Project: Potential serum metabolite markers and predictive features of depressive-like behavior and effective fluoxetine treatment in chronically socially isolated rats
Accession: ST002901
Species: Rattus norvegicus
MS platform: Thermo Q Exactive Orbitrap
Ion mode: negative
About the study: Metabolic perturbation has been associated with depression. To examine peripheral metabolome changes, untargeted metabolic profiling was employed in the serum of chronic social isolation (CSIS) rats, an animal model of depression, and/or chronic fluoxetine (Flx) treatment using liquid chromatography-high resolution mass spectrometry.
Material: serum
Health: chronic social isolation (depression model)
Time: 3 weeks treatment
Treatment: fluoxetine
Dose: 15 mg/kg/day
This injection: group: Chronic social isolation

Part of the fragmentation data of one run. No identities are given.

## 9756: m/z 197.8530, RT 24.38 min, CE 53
moz=61.9883 abundance=100
moz=175.6459 abundance=39
moz=109.7334 abundance=36
moz=125.0780 abundance=35
moz=96.8003 abundance=35
moz=69.3652 abundance=32
moz=72.6307 abundance=31
moz=72.8855 abundance=30
moz=102.5560 abundance=30
moz=50.8056 abundance=26

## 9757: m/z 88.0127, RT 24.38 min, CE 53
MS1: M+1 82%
moz=56.8398 abundance=100
moz=59.0754 abundance=92
moz=59.5968 abundance=92
moz=51.1874 abundance=86
moz=53.3682 abundance=85

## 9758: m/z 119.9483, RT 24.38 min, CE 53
moz=61.9883 abundance=100
moz=66.1982 abundance=23
moz=89.3920 abundance=21
moz=92.3377 abundance=21
moz=69.8441 abundance=20
moz=50.0171 abundance=18
moz=77.5098 abundance=18
moz=66.3021 abundance=17
moz=75.2969 abundance=17
moz=51.4523 abundance=16

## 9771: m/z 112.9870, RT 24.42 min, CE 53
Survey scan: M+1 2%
moz=68.9957 abundance=100
moz=108.0630 abundance=13
moz=89.9800 abundance=13
moz=83.0041 abundance=11

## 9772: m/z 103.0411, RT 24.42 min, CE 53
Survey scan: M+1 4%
moz=59.0137 abundance=100
moz=103.0412 abundance=80
moz=73.0297 abundance=77
moz=57.0344 abundance=72
moz=95.1065 abundance=26

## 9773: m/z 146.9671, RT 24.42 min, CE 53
moz=61.9882 abundance=100
moz=89.0249 abundance=8
moz=87.9260 abundance=8
moz=102.9498 abundance=5
moz=87.0097 abundance=4
moz=108.9149 abundance=4

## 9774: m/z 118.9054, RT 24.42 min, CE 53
moz=77.1231 abundance=100
moz=100.0287 abundance=95
moz=59.0135 abundance=93
moz=54.5835 abundance=92
moz=66.3246 abundance=89
moz=75.6520 abundance=82
moz=59.4513 abundance=80

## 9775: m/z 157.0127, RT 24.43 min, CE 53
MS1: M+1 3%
moz=89.0250 abundance=100
moz=69.6588 abundance=17
moz=61.4765 abundance=16
moz=50.4160 abundance=16
moz=68.7405 abundance=15
moz=54.0329 abundance=15

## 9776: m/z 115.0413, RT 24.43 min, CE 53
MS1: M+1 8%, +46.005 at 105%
moz=85.3223 abundance=100
moz=81.5414 abundance=94
moz=64.4864 abundance=85
moz=71.5887 abundance=83
moz=54.2721 abundance=72

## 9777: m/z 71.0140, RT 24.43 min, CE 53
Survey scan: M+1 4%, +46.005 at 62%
moz=71.0140 abundance=100
moz=51.6785 abundance=48

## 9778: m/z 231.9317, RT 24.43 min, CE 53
moz=152.3131 abundance=100
moz=77.0099 abundance=88
moz=109.8699 abundance=88
moz=91.5134 abundance=87
moz=63.6462 abundance=84
moz=61.6656 abundance=73
moz=52.2756 abundance=70

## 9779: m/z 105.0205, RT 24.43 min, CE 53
moz=89.2670 abundance=100
moz=68.3789 abundance=88
moz=89.3602 abundance=85
moz=82.2963 abundance=81
moz=59.0136 abundance=80
moz=78.9606 abundance=77
moz=91.1226 abundance=75
moz=79.5477 abundance=74

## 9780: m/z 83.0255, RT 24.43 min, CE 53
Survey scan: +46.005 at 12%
moz=83.0255 abundance=100
moz=74.4185 abundance=45
moz=51.0484 abundance=42
moz=58.9000 abundance=40
moz=66.8720 abundance=40
moz=59.6772 abundance=39
moz=50.3594 abundance=35

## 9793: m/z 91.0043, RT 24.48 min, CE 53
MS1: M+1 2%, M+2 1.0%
moz=80.0922 abundance=100
moz=67.5129 abundance=100
moz=50.0378 abundance=92
moz=53.8316 abundance=86

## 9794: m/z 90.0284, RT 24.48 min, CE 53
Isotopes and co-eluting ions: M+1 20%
moz=90.0285 abundance=100
moz=82.4881 abundance=4
moz=73.5924 abundance=4

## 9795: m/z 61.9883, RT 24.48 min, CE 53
moz=61.9883 abundance=100

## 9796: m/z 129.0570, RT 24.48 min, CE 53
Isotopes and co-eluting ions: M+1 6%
moz=84.9439 abundance=100
moz=66.6454 abundance=33
moz=94.1297 abundance=32
moz=95.1179 abundance=31
moz=50.6252 abundance=30
moz=56.4586 abundance=29
moz=79.1622 abundance=29

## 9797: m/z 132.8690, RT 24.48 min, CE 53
moz=132.8695 abundance=100
moz=71.5022 abundance=14
moz=121.5841 abundance=14
moz=110.8685 abundance=12
moz=83.6642 abundance=11
moz=72.3574 abundance=11
moz=52.4078 abundance=9
moz=56.2207 abundance=9
moz=52.5170 abundance=9
moz=61.6996 abundance=9
moz=50.3400 abundance=9

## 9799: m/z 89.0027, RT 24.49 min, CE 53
moz=71.0140 abundance=100
moz=87.0093 abundance=88

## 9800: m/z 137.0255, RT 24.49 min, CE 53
moz=93.0355 abundance=100
moz=65.0392 abundance=18
moz=53.9025 abundance=16

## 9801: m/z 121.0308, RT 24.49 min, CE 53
moz=121.0309 abundance=100
moz=114.9081 abundance=20
moz=91.4967 abundance=18

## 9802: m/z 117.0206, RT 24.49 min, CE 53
moz=99.9268 abundance=100
moz=73.0297 abundance=69
moz=71.0500 abundance=45

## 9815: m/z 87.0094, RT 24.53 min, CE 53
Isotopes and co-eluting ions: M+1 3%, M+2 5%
moz=87.0095 abundance=100
moz=62.9373 abundance=28
moz=76.6129 abundance=27
moz=51.5483 abundance=24

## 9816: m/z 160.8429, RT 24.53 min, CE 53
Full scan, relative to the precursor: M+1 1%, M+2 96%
moz=160.8441 abundance=100
moz=73.0294 abundance=23
moz=107.1457 abundance=18
moz=53.0640 abundance=18
moz=79.0789 abundance=17

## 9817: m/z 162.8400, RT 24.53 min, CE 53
moz=162.8401 abundance=100
moz=77.4137 abundance=12
moz=91.9757 abundance=12
moz=76.0720 abundance=12
moz=111.1709 abundance=12
moz=120.3309 abundance=12
moz=90.3904 abundance=10
moz=96.1531 abundance=10
moz=93.8162 abundance=9

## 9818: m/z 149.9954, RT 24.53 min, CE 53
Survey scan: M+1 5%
moz=149.9958 abundance=100
moz=124.0236 abundance=77
moz=106.0056 abundance=70
moz=91.9758 abundance=69

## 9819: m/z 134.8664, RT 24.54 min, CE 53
moz=134.8665 abundance=100
moz=132.2442 abundance=12
moz=71.8162 abundance=12
moz=83.8139 abundance=12
moz=69.1820 abundance=11
moz=58.3902 abundance=10
moz=66.9195 abundance=10
moz=51.6731 abundance=10

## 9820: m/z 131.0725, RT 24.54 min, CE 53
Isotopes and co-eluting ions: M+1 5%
moz=85.0665 abundance=100
moz=131.0736 abundance=69
moz=61.9484 abundance=52
moz=64.0172 abundance=49
moz=58.9296 abundance=46

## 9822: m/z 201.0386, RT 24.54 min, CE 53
moz=89.0251 abundance=100
moz=86.6503 abundance=31
moz=72.1562 abundance=31
moz=55.2978 abundance=29
moz=56.6630 abundance=27
moz=89.1840 abundance=27
moz=73.0825 abundance=26

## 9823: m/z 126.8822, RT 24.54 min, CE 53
moz=82.9468 abundance=100
moz=63.8695 abundance=61
moz=102.9400 abundance=57
moz=77.4324 abundance=54
moz=119.2406 abundance=53
moz=84.2796 abundance=50
moz=65.2521 abundance=50
moz=58.7793 abundance=50
moz=63.7358 abundance=48

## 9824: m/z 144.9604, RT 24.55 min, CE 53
moz=106.3690 abundance=100
moz=98.3614 abundance=79
moz=74.6975 abundance=73
moz=56.5182 abundance=65
moz=56.6655 abundance=64
moz=55.4342 abundance=63

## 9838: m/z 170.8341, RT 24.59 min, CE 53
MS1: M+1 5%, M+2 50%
moz=170.8344 abundance=100
moz=79.9514 abundance=12
moz=113.0799 abundance=11
moz=66.0044 abundance=10

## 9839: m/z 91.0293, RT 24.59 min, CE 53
moz=91.0293 abundance=100
moz=71.7834 abundance=48
moz=82.5177 abundance=46
moz=61.8074 abundance=44
moz=78.9355 abundance=42

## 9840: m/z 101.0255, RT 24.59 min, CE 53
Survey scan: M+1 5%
moz=77.5867 abundance=100
moz=77.3154 abundance=100
moz=91.0154 abundance=96
moz=60.7277 abundance=93
moz=65.1487 abundance=84
moz=74.1628 abundance=84
moz=53.9092 abundance=75

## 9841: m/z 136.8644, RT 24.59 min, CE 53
moz=136.8641 abundance=100
moz=93.0353 abundance=88
moz=65.0630 abundance=20
moz=67.0499 abundance=20
moz=57.9832 abundance=16

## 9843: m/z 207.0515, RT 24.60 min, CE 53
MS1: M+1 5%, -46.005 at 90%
moz=161.2422 abundance=100
moz=118.2382 abundance=98
moz=146.3029 abundance=90
moz=175.2258 abundance=88
moz=140.0947 abundance=88
moz=64.7131 abundance=80
moz=82.4702 abundance=78

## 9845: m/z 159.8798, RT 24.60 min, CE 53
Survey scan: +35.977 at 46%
moz=57.9757 abundance=100
moz=159.8797 abundance=79
moz=141.4023 abundance=78
moz=113.6063 abundance=76
moz=91.3033 abundance=71
moz=121.4212 abundance=67
moz=130.1811 abundance=67
moz=140.6478 abundance=62
moz=52.2645 abundance=54
moz=84.2570 abundance=52

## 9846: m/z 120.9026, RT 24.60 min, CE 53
moz=119.3361 abundance=100
moz=109.6541 abundance=99
moz=71.7322 abundance=95
moz=57.5643 abundance=91

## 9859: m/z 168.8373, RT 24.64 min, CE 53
moz=168.8373 abundance=100
moz=94.1463 abundance=50
moz=142.2288 abundance=46
moz=147.8896 abundance=46
moz=144.6269 abundance=45
moz=67.3930 abundance=45
moz=69.0257 abundance=42
moz=73.1613 abundance=42
moz=157.4167 abundance=40

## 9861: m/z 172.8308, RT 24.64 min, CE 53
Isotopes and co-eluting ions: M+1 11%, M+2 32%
moz=172.8319 abundance=100
moz=91.9764 abundance=39
moz=60.4058 abundance=35
moz=57.0917 abundance=34
moz=92.4312 abundance=34
moz=61.2081 abundance=33
moz=52.1461 abundance=30
moz=50.6570 abundance=29

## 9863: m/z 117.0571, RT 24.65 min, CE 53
moz=99.9270 abundance=100
moz=77.1579 abundance=52
moz=101.2466 abundance=47
moz=114.9370 abundance=44
moz=85.5749 abundance=40
moz=106.1960 abundance=39
moz=58.8404 abundance=38

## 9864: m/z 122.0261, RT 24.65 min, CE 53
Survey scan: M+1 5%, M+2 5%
moz=61.9882 abundance=100
moz=122.0262 abundance=69
moz=76.8985 abundance=35
moz=99.0716 abundance=35

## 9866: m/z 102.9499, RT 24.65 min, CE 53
moz=59.0137 abundance=100
moz=73.0298 abundance=70
moz=57.0343 abundance=48
moz=61.0755 abundance=47
moz=62.9849 abundance=47

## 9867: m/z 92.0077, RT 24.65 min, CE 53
moz=68.9856 abundance=100
moz=90.4803 abundance=79
moz=67.1894 abundance=69

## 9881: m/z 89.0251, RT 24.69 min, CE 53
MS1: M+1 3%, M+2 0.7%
moz=89.0251 abundance=100
moz=71.0140 abundance=2
moz=87.0094 abundance=2

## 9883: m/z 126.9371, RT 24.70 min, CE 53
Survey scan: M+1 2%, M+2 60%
moz=82.9464 abundance=100
moz=114.0336 abundance=50
moz=74.9987 abundance=47

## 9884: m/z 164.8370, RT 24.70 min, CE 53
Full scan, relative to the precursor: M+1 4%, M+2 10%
moz=164.8370 abundance=100
moz=89.6143 abundance=45
moz=137.4787 abundance=44
moz=96.2858 abundance=42
moz=93.3223 abundance=41
moz=69.6289 abundance=41
moz=63.9965 abundance=37
moz=74.8774 abundance=36
moz=63.7808 abundance=36

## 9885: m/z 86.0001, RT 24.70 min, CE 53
moz=85.9999 abundance=100
moz=67.4744 abundance=69
moz=69.9953 abundance=66

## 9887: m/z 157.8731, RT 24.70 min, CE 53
moz=57.9755 abundance=100
moz=144.5786 abundance=26
moz=114.8323 abundance=24
moz=97.2232 abundance=24
moz=72.6270 abundance=20
moz=56.6097 abundance=18
moz=84.5098 abundance=18

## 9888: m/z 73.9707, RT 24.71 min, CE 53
moz=65.9305 abundance=100
moz=66.6614 abundance=91

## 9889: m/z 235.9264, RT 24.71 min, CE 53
moz=74.4528 abundance=100
moz=120.1216 abundance=93
moz=217.2089 abundance=88
moz=108.1557 abundance=85
moz=82.4300 abundance=85
moz=187.4159 abundance=82
moz=63.9536 abundance=79

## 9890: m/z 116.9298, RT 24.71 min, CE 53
moz=116.9300 abundance=100
moz=99.9267 abundance=92
moz=73.0298 abundance=42
moz=107.0938 abundance=42
moz=91.9667 abundance=39

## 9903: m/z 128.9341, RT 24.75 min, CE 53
moz=84.9438 abundance=100
moz=110.3745 abundance=54
moz=75.9375 abundance=49
moz=97.8182 abundance=49
moz=66.1858 abundance=47
moz=74.7894 abundance=44
moz=54.8384 abundance=42
moz=50.6853 abundance=41
moz=53.7273 abundance=39

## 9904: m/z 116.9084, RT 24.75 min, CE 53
moz=99.9270 abundance=100
moz=71.6977 abundance=28
moz=74.7822 abundance=28

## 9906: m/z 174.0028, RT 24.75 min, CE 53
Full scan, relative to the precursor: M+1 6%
moz=61.9883 abundance=100
moz=155.0918 abundance=9
moz=68.8938 abundance=8
moz=72.0698 abundance=8

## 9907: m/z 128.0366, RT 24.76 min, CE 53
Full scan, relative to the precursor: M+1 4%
moz=104.2219 abundance=100
moz=78.9847 abundance=75
moz=51.4264 abundance=74
moz=50.4181 abundance=73
moz=55.7834 abundance=71

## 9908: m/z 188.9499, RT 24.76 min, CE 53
moz=144.9603 abundance=100
moz=148.9272 abundance=85
moz=87.0097 abundance=75
moz=69.0286 abundance=74

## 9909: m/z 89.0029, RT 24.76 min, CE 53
moz=71.0140 abundance=100
moz=87.0096 abundance=71

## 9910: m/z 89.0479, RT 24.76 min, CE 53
moz=71.0139 abundance=100
moz=87.0093 abundance=60
moz=72.9933 abundance=19

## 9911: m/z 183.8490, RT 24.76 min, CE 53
moz=57.9755 abundance=100
moz=67.1034 abundance=37
moz=50.0113 abundance=30
